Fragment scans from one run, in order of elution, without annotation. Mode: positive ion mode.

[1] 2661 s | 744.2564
(184.107 23) | (223.065 27) | (266.988 22) | (281.070 48) | (297.120 33) | (307.200 18) | (341.038 64) | (355.042 205) | (371.082 260) | (428.466 34) | (429.085 1000) | (430.204 14) | (445.126 392) | (519.221 82) | (526.362 15) | (649.592 13) | (651.014 61) | (667.086 347) | (681.165 320) | (684.618 16) | (687.591 20) | (688.504 38)

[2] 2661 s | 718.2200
(184.047 148) | (281.112 84) | (283.147 55) | (355.125 112) | (356.060 58) | (357.032 165) | (371.108 157) | (372.073 98) | (373.087 185) | (429.174 433) | (430.149 169) | (431.079 780) | (445.187 97) | (446.111 216) | (447.155 424) | (620.533 62) | (653.161 170) | (667.759 79) | (669.096 1000) | (669.794 59) | (683.147 778) | (700.709 91)

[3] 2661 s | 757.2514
(105.140 12) | (121.919 14) | (124.999 30) | (138.870 16) | (146.982 25) | (152.862 13) | (182.075 17) | (184.072 1000) | (185.076 229) | (186.077 116) | (195.032 17) | (206.919 18) | (239.961 15) | (246.911 15) | (255.002 15) | (303.678 15) | (338.277 14) | (339.786 19) | (354.146 17) | (481.531 23) | (651.181 14) | (676.571 17)

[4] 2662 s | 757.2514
(184.027 1000) | (185.093 226) | (186.019 143) | (512.378 31) | (551.600 26) | (558.552 35) | (572.654 31) | (573.533 24) | (578.710 27) | (584.861 39) | (616.678 38) | (627.403 29) | (658.648 66) | (659.551 47) | (682.507 27) | (693.540 36) | (697.575 354) | (698.594 286) | (721.695 36) | (738.741 84) | (739.649 164) | (740.608 27)

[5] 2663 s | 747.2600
(184.001 1000) | (356.065 179) | (357.025 175) | (358.121 238) | (372.171 124) | (373.079 146) | (374.146 167) | (429.180 225) | (430.113 659) | (431.125 860) | (432.112 930) | (446.167 211) | (447.129 230) | (448.112 352) | (575.505 633) | (576.631 328) | (654.050 142) | (669.164 183) | (670.256 780) | (684.212 645) | (728.617 251) | (729.576 359)

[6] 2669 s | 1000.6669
(330.874 220) | (377.359 246) | (415.414 231) | (519.754 283) | (528.252 189) | (534.637 288) | (545.520 302) | (637.610 344) | (740.535 197) | (792.646 288) | (795.482 198) | (800.713 203) | (805.531 214) | (829.797 289) | (857.690 246) | (870.970 216) | (896.785 413) | (910.798 202) | (919.762 229) | (942.692 447) | (964.749 520) | (982.887 1000)

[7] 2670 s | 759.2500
(184.035 1000) | (185.040 91) | (186.175 27) | (281.106 257) | (282.129 108) | (313.309 34) | (341.119 60) | (355.205 47) | (356.115 32) | (415.866 38) | (429.269 151) | (430.242 92) | (503.387 101) | (504.248 164) | (587.269 27) | (594.205 29) | (696.780 32) | (699.575 48) | (711.757 94) | (740.521 67) | (741.716 110) | (742.416 43)

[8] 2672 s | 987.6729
(219.048 109) | (346.223 51) | (362.083 95) | (564.358 86) | (579.423 62) | (580.319 29) | (624.410 1000) | (627.692 53) | (628.671 154) | (630.438 42) | (686.461 41) | (743.557 114) | (767.571 143) | (782.718 24) | (783.603 508) | (784.420 24) | (787.599 84) | (798.530 24) | (799.533 568) | (828.586 122) | (929.785 68) | (969.794 32)

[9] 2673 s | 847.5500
(184.193 174) | (543.534 90) | (553.006 78) | (563.252 81) | (573.156 82) | (577.383 98) | (590.324 90) | (603.542 212) | (652.910 93) | (662.657 1000) | (675.626 293) | (688.728 84) | (749.724 78) | (771.625 144) | (773.746 93) | (786.554 100) | (787.704 144) | (789.725 113) | (811.740 142) | (815.694 194) | (829.689 661) | (830.688 149)

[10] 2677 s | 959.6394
(383.116 186) | (511.279 130) | (599.489 446) | (608.039 140) | (627.701 137) | (652.646 341) | (653.788 156) | (654.584 1000) | (655.515 246) | (657.496 160) | (699.633 486) | (717.432 254) | (755.693 129) | (794.594 203) | (823.666 266) | (851.740 131) | (873.747 289) | (878.501 126) | (897.732 151) | (923.660 351) | (937.704 138) | (941.896 937)

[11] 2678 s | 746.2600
(184.100 114) | (281.070 51) | (355.009 210) | (356.060 127) | (357.122 124) | (371.102 132) | (372.190 72) | (373.179 117) | (429.064 476) | (430.084 271) | (431.163 1000) | (445.134 165) | (446.240 107) | (447.181 481) | (521.242 61) | (552.231 79) | (575.556 76) | (653.226 96) | (668.499 158) | (669.203 538) | (683.147 553) | (728.677 84)

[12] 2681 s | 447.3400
(92.935 35) | (149.023 1000) | (149.044 182) | (151.040 55) | (153.116 25) | (167.033 59) | (236.977 29) | (341.021 47) | (342.015 55) | (343.014 380) | (359.030 85) | (360.027 112) | (361.024 615) | (431.089 51)

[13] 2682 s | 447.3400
(99.080 64) | (141.064 354) | (148.945 34) | (289.081 488) | (307.165 163) | (343.042 28) | (429.448 12) | (430.346 39) | (431.102 1000) | (431.938 13)

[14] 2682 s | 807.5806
(183.991 1000) | (184.968 225) | (186.012 87) | (231.097 265) | (313.300 94) | (524.357 156) | (525.270 379) | (577.605 622) | (614.350 85) | (621.559 159) | (622.662 277) | (702.657 168) | (706.685 77) | (709.626 76) | (710.524 124) | (720.527 226) | (725.878 152) | (733.556 98) | (747.507 203) | (749.470 321) | (788.609 99) | (789.626 512)

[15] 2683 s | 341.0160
(95.122 83) | (97.120 91) | (109.073 83) | (123.133 99) | (137.169 34) | (151.000 38) | (169.024 36) | (247.200 43) | (249.225 61) | (253.173 47) | (265.240 43) | (267.236 195) | (281.061 138) | (285.165 264) | (295.233 111) | (296.197 41) | (298.916 92) | (305.206 59) | (322.153 51) | (323.146 245) | (324.970 1000) | (325.972 232)

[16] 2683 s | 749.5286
(184.056 862) | (184.972 179) | (374.038 168) | (431.198 427) | (432.150 645) | (433.196 339) | (434.132 464) | (448.058 226) | (449.279 274) | (450.073 178) | (465.302 159) | (564.593 169) | (577.584 490) | (623.680 864) | (650.488 180) | (651.655 236) | (670.996 229) | (672.131 594) | (686.266 1000) | (689.508 157) | (691.533 300) | (731.691 749)

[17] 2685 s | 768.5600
(183.993 54) | (551.539 1000) | (552.673 12) | (627.622 111) | (669.571 17) | (705.610 27) | (709.466 138) | (710.480 16) | (723.485 17) | (750.638 55) | (751.512 16)

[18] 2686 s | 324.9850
(151.104 64) | (157.202 56) | (163.028 60) | (179.101 80) | (207.888 54) | (213.237 83) | (236.263 54) | (252.223 74) | (259.214 87) | (264.180 82) | (265.278 193) | (267.289 196) | (279.210 269) | (280.265 224) | (281.213 97) | (283.151 90) | (289.275 160) | (291.202 80) | (293.160 73) | (306.277 516) | (307.200 1000) | (308.202 199)

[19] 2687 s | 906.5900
(281.059 163) | (287.004 347) | (340.982 202) | (355.123 490) | (429.187 712) | (601.588 501) | (612.456 106) | (627.647 89) | (647.523 154) | (655.171 124) | (721.779 174) | (804.794 115) | (807.720 145) | (843.220 142) | (846.537 174) | (847.639 143) | (848.615 1000) | (864.891 104) | (870.617 141) | (871.984 115) | (888.827 318) | (889.728 288)

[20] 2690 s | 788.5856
(184.030 102) | (603.536 917) | (604.541 20) | (616.619 63) | (617.639 10) | (631.527 10) | (634.632 13) | (647.529 1000) | (648.497 11) | (690.593 18) | (728.591 13) | (729.632 12) | (730.653 160) | (732.571 24) | (770.699 66) | (771.591 15)

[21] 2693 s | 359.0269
(125.079 59) | (141.069 102) | (151.033 100) | (215.147 70) | (217.181 67) | (247.303 134) | (254.153 56) | (263.299 55) | (271.103 73) | (278.335 86) | (284.199 58) | (295.251 60) | (296.239 276) | (299.249 141) | (301.120 116) | (313.208 485) | (314.227 765) | (317.084 299) | (327.129 63) | (329.863 57) | (341.245 1000) | (342.245 177)

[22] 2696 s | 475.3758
(83.103 142) | (85.071 355) | (99.116 570) | (113.079 333) | (141.119 833) | (148.967 222) | (155.064 502) | (167.020 49) | (169.154 347) | (289.129 1000) | (303.113 910) | (307.152 736) | (317.089 478) | (321.193 468) | (335.161 425) | (339.372 215) | (412.358 70) | (417.333 49) | (419.200 261) | (430.292 81) | (457.461 143) | (458.365 56)

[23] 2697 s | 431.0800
(98.984 123) | (147.065 31) | (149.044 521) | (150.043 85) | (151.041 161) | (167.055 128) | (169.051 37) | (208.953 19) | (225.042 61) | (226.042 27) | (227.039 44) | (324.985 26) | (325.986 38) | (326.983 124) | (341.017 126) | (342.017 150) | (343.015 605) | (344.994 60) | (359.028 225) | (360.028 277) | (361.025 1000) | (431.085 28)

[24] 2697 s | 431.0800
(318.935 16) | (320.946 29) | (341.063 218) | (342.066 343) | (343.063 1000) | (360.140 16) | (361.040 25)

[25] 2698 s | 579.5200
(123.063 70) | (137.076 89) | (149.111 61) | (151.094 67) | (165.135 72) | (239.195 360) | (240.234 294) | (241.174 162) | (247.264 66) | (248.275 123) | (265.261 612) | (266.184 1000) | (267.180 539) | (322.298 176) | (323.341 133) | (505.527 230) | (519.525 88) | (521.511 51) | (523.564 69) | (533.829 57) | (561.553 405) | (562.470 68)

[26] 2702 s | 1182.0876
(339.190 23) | (543.462 32) | (573.182 168) | (601.084 492) | (623.401 22) | (673.189 290) | (701.118 607) | (709.806 17) | (754.089 19) | (786.624 18) | (864.737 21) | (874.588 17) | (877.572 18) | (905.730 20) | (1045.343 20) | (1093.953 19) | (1098.577 24) | (1122.411 36) | (1123.638 20) | (1155.662 18) | (1163.706 95) | (1165.057 1000)

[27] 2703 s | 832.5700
(184.000 1000) | (184.987 195) | (186.054 49) | (207.005 23) | (281.080 18) | (355.061 98) | (503.213 14) | (521.451 11) | (545.681 10) | (625.621 17) | (626.561 16) | (647.516 128) | (745.563 31) | (772.619 11) | (773.651 12) | (814.496 38)

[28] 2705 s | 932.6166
(268.978 29) | (286.989 1000) | (287.993 162) | (305.000 47) | (349.211 17) | (485.202 31) | (486.203 20) | (648.259 14) | (770.475 22)

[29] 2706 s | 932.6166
(286.915 284) | (287.996 20) | (341.352 37) | (627.578 1000) | (628.477 33) | (648.225 11) | (668.689 20) | (887.559 24) | (914.787 15)

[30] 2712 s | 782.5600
(183.989 1000) | (185.026 236) | (186.010 82) | (207.025 15) | (422.350 26) | (495.337 18) | (496.382 14) | (527.472 13) | (528.380 13) | (565.632 71) | (610.692 11) | (641.697 26) | (723.609 96) | (764.627 44)

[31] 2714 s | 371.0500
(128.996 99) | (147.103 75) | (161.061 22) | (195.033 308) | (237.096 24) | (241.158 109) | (252.877 20) | (259.152 300) | (260.047 19) | (268.308 29) | (269.029 34) | (287.040 28) | (295.003 130) | (310.963 98) | (313.085 29) | (325.170 43) | (326.280 34) | (329.000 1000) | (329.877 22) | (353.014 321) | (354.182 29) | (355.100 613)

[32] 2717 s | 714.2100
(267.034 39) | (281.140 22) | (355.061 776) | (355.961 37) | (371.068 1000) | (371.919 34) | (373.105 36) | (429.190 37) | (475.307 24) | (531.548 100) | (572.564 29) | (573.574 31) | (577.571 29) | (590.606 17) | (615.492 39) | (616.556 42) | (653.579 23) | (654.548 42) | (655.552 468) | (669.290 23) | (695.625 45) | (696.454 120)

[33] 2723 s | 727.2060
(183.999 87) | (407.402 18) | (414.368 23) | (522.643 17) | (543.496 135) | (544.473 107) | (547.383 23) | (548.611 19) | (561.827 22) | (591.696 30) | (607.582 25) | (628.700 26) | (629.563 107) | (663.570 17) | (666.691 41) | (667.492 1000) | (668.496 604) | (669.508 32) | (681.527 309) | (682.503 849) | (708.797 48) | (709.664 82)

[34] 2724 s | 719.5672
(183.999 1000) | (184.988 176) | (336.234 11) | (360.289 17) | (577.638 10) | (596.585 16) | (657.588 13) | (702.614 271) | (703.713 11)

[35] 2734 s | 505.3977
(193.216 84) | (271.115 117) | (281.177 147) | (282.147 178) | (283.274 123) | (375.293 127) | (408.419 89) | (417.303 82) | (424.400 81) | (442.309 227) | (445.327 131) | (447.461 273) | (456.390 95) | (459.314 221) | (460.405 695) | (461.431 194) | (469.444 189) | (487.421 1000) | (488.346 329) | (489.142 102) | (496.925 133) | (499.138 141)

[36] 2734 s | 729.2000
(184.015 1000) | (185.108 92) | (329.340 19) | (413.504 20) | (463.451 20) | (491.278 23) | (496.419 36) | (499.448 25) | (588.555 32) | (630.935 51) | (631.580 40) | (641.497 37) | (651.810 34) | (667.736 31) | (669.413 262) | (670.652 113) | (671.738 20) | (673.569 24) | (683.452 229) | (684.489 204) | (710.731 45) | (711.641 150)

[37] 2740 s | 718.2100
(184.015 1000) | (355.130 81) | (356.102 55) | (357.081 134) | (359.106 90) | (372.147 50) | (373.120 128) | (374.215 83) | (375.008 124) | (388.293 44) | (533.378 48) | (548.611 45) | (556.723 102) | (575.600 59) | (620.599 90) | (655.486 67) | (669.203 96) | (673.436 40) | (683.217 42) | (699.923 197) | (700.618 188) | (701.635 59)

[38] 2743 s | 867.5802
(184.189 135) | (445.207 95) | (522.048 136) | (581.550 88) | (582.497 87) | (583.357 126) | (600.774 101) | (603.628 238) | (604.629 594) | (619.025 87) | (682.654 1000) | (727.555 126) | (782.622 264) | (791.519 141) | (793.694 89) | (804.248 204) | (807.662 129) | (808.836 277) | (809.670 344) | (825.737 104) | (849.703 279) | (850.460 83)

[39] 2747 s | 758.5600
(183.967 1000) | (184.971 265) | (186.069 88) | (280.979 97) | (341.045 27) | (354.990 26) | (429.050 57) | (503.088 120) | (573.612 12) | (617.544 11) | (698.652 18) | (699.510 25) | (740.637 27) | (741.592 10)

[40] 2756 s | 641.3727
(194.975 1000) | (341.409 97) | (355.303 354) | (456.435 212) | (467.002 69) | (479.254 90) | (496.509 71) | (535.393 88) | (536.979 88) | (560.433 121) | (565.439 141) | (576.395 94) | (578.466 176) | (583.497 72) | (595.495 103) | (596.510 209) | (605.642 75) | (606.458 88) | (620.652 76) | (622.711 284) | (623.484 426) | (624.511 262)

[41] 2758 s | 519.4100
(123.068 65) | (195.080 58) | (235.043 45) | (255.271 55) | (281.156 74) | (313.161 49) | (387.421 54) | (389.343 51) | (400.323 47) | (445.332 64) | (456.256 112) | (459.371 138) | (460.326 49) | (461.362 100) | (473.388 87) | (474.381 499) | (475.347 61) | (483.509 47) | (484.277 60) | (501.343 1000) | (502.420 168) | (503.192 115)

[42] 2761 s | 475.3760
(83.103 66) | (85.097 233) | (113.069 234) | (141.075 667) | (148.963 119) | (155.040 344) | (166.999 30) | (169.076 335) | (289.082 1000) | (303.107 674) | (307.162 343) | (316.374 62) | (317.157 639) | (321.178 198) | (335.222 198) | (412.285 22) | (417.309 23) | (419.280 151) | (430.411 24) | (456.425 21) | (457.382 132) | (458.291 25)

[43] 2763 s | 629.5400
(173.037 15) | (201.120 15) | (203.106 43) | (204.168 25) | (267.175 29) | (269.152 56) | (270.187 51) | (271.177 28) | (341.252 523) | (342.248 1000) | (343.246 594) | (344.177 20) | (345.291 69) | (373.161 17) | (396.388 29) | (541.612 16) | (555.521 14) | (566.454 18) | (571.483 20) | (584.460 14) | (611.512 73) | (612.632 50)

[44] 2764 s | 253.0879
(100.859 13) | (123.078 53) | (125.124 29) | (151.096 50) | (153.101 12) | (155.139 48) | (163.115 30) | (169.043 75) | (175.139 44) | (177.180 44) | (179.110 69) | (189.112 17) | (193.161 239) | (194.962 523) | (197.162 146) | (207.189 135) | (210.992 873) | (211.804 18) | (217.207 125) | (223.170 17) | (225.034 100) | (235.152 1000)

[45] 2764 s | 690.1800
(125.000 18) | (184.073 1000) | (185.076 54) | (223.063 61) | (224.064 20) | (225.058 37) | (227.038 16) | (281.052 18) | (283.047 43) | (285.008 24) | (286.008 19) | (287.006 33) | (299.059 43) | (300.061 23) | (301.057 55) | (302.058 16) | (355.067 42) | (356.069 48) | (357.067 155) | (358.066 54) | (359.063 61) | (362.028 14)

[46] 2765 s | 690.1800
(183.979 1000) | (184.919 109) | (283.117 47) | (355.023 263) | (356.033 335) | (357.023 827) | (358.015 396) | (358.993 366) | (371.069 247) | (372.100 237) | (373.045 827) | (374.077 417) | (375.007 432) | (431.065 106) | (432.074 48) | (433.122 76) | (505.420 68) | (548.556 75) | (549.490 88) | (671.575 169) | (672.542 212) | (673.167 108)

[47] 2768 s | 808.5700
(184.018 1000) | (185.041 240) | (186.023 80) | (591.629 16) | (609.612 18) | (613.639 11) | (623.580 203) | (667.698 14) | (721.443 24) | (745.716 15) | (749.642 21) | (790.657 36)

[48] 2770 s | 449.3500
(99.065 230) | (100.087 107) | (141.047 779) | (142.043 508) | (143.101 135) | (148.971 54) | (150.001 45) | (289.114 336) | (290.169 856) | (291.122 1000) | (307.190 72) | (308.177 290) | (309.247 340) | (313.319 40) | (386.125 68) | (389.221 71) | (403.225 47) | (404.285 153) | (407.478 34) | (431.364 471) | (432.516 97) | (433.143 142)

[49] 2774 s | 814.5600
(184.078 25) | (206.992 10) | (544.416 57) | (608.634 14) | (627.642 67) | (628.719 127) | (629.619 1000) | (630.283 54) | (673.574 179) | (755.545 31) | (756.685 38) | (782.625 16) | (796.667 23)

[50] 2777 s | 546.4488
(123.089 29) | (143.141 27) | (193.084 27) | (267.111 26) | (281.208 25) | (315.237 32) | (340.359 25) | (361.339 45) | (403.401 31) | (416.374 30) | (446.500 80) | (447.331 1000) | (465.450 91) | (483.485 131) | (488.192 79) | (490.378 29) | (501.457 103) | (510.393 38) | (511.510 64) | (514.471 27) | (528.421 530) | (529.396 618)

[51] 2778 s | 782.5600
(183.997 1000) | (184.978 226) | (186.069 78) | (497.313 14) | (565.569 131) | (597.510 18) | (599.690 37) | (641.633 32) | (701.761 11) | (722.456 24) | (723.550 108) | (724.626 11) | (764.711 31)

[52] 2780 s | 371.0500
(111.090 31) | (128.955 118) | (147.061 76) | (161.003 30) | (195.036 275) | (203.089 25) | (237.142 24) | (241.112 112) | (255.095 18) | (259.189 397) | (269.152 23) | (295.027 134) | (311.054 92) | (313.090 35) | (325.272 36) | (326.206 20) | (329.014 1000) | (329.819 28) | (353.063 292) | (354.051 29) | (355.113 587) | (355.997 30)

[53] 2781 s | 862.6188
(95.085 73) | (120.966 190) | (132.049 50) | (133.047 48) | (146.982 98) | (184.073 341) | (207.997 1000) | (286.968 52) | (373.992 59) | (388.824 47) | (408.993 53) | (430.357 54) | (456.206 58) | (534.457 61) | (655.558 144) | (671.403 48) | (677.548 200) | (679.495 86) | (708.317 58) | (711.199 59) | (775.519 105) | (800.556 52)

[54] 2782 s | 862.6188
(208.025 29) | (502.740 35) | (520.590 370) | (538.590 120) | (628.643 79) | (655.663 130) | (659.671 27) | (675.764 27) | (677.625 802) | (679.643 30) | (764.665 73) | (775.685 263) | (780.670 51) | (799.891 29) | (802.690 113) | (803.630 295) | (804.722 97) | (806.566 49) | (826.730 28) | (844.121 48) | (844.785 1000) | (845.677 67)

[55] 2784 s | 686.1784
(149.044 36) | (184.072 11) | (207.031 11) | (221.083 16) | (223.062 515) | (225.042 172) | (266.997 25) | (268.977 10) | (281.050 424) | (285.008 212) | (297.081 68) | (299.060 538) | (341.017 87) | (343.013 10) | (355.068 1000) | (359.027 157) | (361.024 20) | (371.100 33) | (373.077 15) | (429.087 168)

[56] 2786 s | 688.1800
(184.072 250) | (223.063 831) | (224.063 205) | (225.043 827) | (226.042 144) | (227.038 283) | (281.050 733) | (282.051 203) | (283.047 449) | (285.008 624) | (286.010 208) | (287.006 344) | (299.061 1000) | (300.061 358) | (301.058 618) | (341.013 110) | (343.012 138) | (355.069 563) | (356.070 296) | (357.066 808) | (359.028 184) | (361.023 158)

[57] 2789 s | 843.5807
(183.984 184) | (192.978 98) | (199.066 82) | (220.969 87) | (517.273 72) | (559.335 74) | (583.573 450) | (603.281 118) | (637.830 70) | (644.685 87) | (651.627 906) | (656.804 102) | (657.762 260) | (658.593 1000) | (659.291 91) | (742.184 101) | (758.446 114) | (783.672 181) | (784.531 230) | (785.519 179) | (808.110 87) | (825.547 590)

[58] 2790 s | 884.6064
(113.876 18) | (119.118 19) | (124.075 19) | (184.072 105) | (207.998 26) | (223.214 19) | (250.832 19) | (255.026 19) | (262.050 44) | (280.908 18) | (341.301 25) | (391.342 20) | (411.346 15) | (513.229 28) | (518.658 19) | (546.668 21) | (619.465 32) | (627.540 27) | (797.500 154) | (802.909 20) | (884.603 1000)

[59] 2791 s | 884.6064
(258.077 484) | (307.266 51) | (579.563 61) | (586.764 51) | (627.598 1000) | (628.708 54) | (699.632 889) | (737.565 110) | (752.866 52) | (778.849 53) | (783.133 66) | (783.756 335) | (792.644 180) | (797.690 806) | (802.602 239) | (824.470 71) | (826.711 82) | (828.499 116) | (852.641 63) | (866.043 63) | (866.735 181) | (867.650 106)

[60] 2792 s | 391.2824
(113.093 335) | (148.997 1000) | (166.985 210) | (233.091 19) | (247.245 14) | (259.904 14) | (261.104 239) | (279.142 993) | (279.917 12) | (289.270 10) | (328.163 11) | (346.314 14) | (373.378 57) | (374.347 13)

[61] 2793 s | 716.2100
(120.116 59) | (122.996 49) | (128.088 50) | (155.009 143) | (184.072 1000) | (208.914 52) | (211.035 104) | (305.281 62) | (355.066 67) | (356.065 71) | (357.066 114) | (437.939 50) | (495.211 56) | (574.641 56) | (599.581 57) | (698.410 52)

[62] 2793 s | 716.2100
(184.028 326) | (355.163 689) | (356.097 449) | (357.091 1000) | (371.132 587) | (372.105 295) | (373.096 685) | (429.107 98) | (430.174 64) | (431.176 103) | (447.159 86) | (449.203 66) | (547.552 86) | (573.652 58) | (574.880 173) | (575.593 582) | (579.575 91) | (609.266 65) | (656.551 212) | (657.608 133) | (697.774 112) | (698.693 172)

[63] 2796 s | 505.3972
(138.003 111) | (185.034 69) | (196.121 83) | (249.119 71) | (276.274 75) | (321.207 74) | (336.186 81) | (375.405 77) | (417.236 100) | (431.098 199) | (441.143 79) | (442.227 270) | (445.448 297) | (446.806 239) | (448.177 183) | (460.460 848) | (469.418 119) | (470.404 69) | (487.395 1000) | (488.448 265) | (489.151 105) | (496.440 81)

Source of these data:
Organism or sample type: Mus musculus
MS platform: LTQ Orbitrap Velos
Preparation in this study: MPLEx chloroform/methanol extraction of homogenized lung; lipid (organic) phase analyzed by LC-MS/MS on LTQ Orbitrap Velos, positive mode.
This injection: material: lung; method: lipidomics LC-MS/MS positive mode, LTQ Orbitrap Velos; time: 4 days
Study: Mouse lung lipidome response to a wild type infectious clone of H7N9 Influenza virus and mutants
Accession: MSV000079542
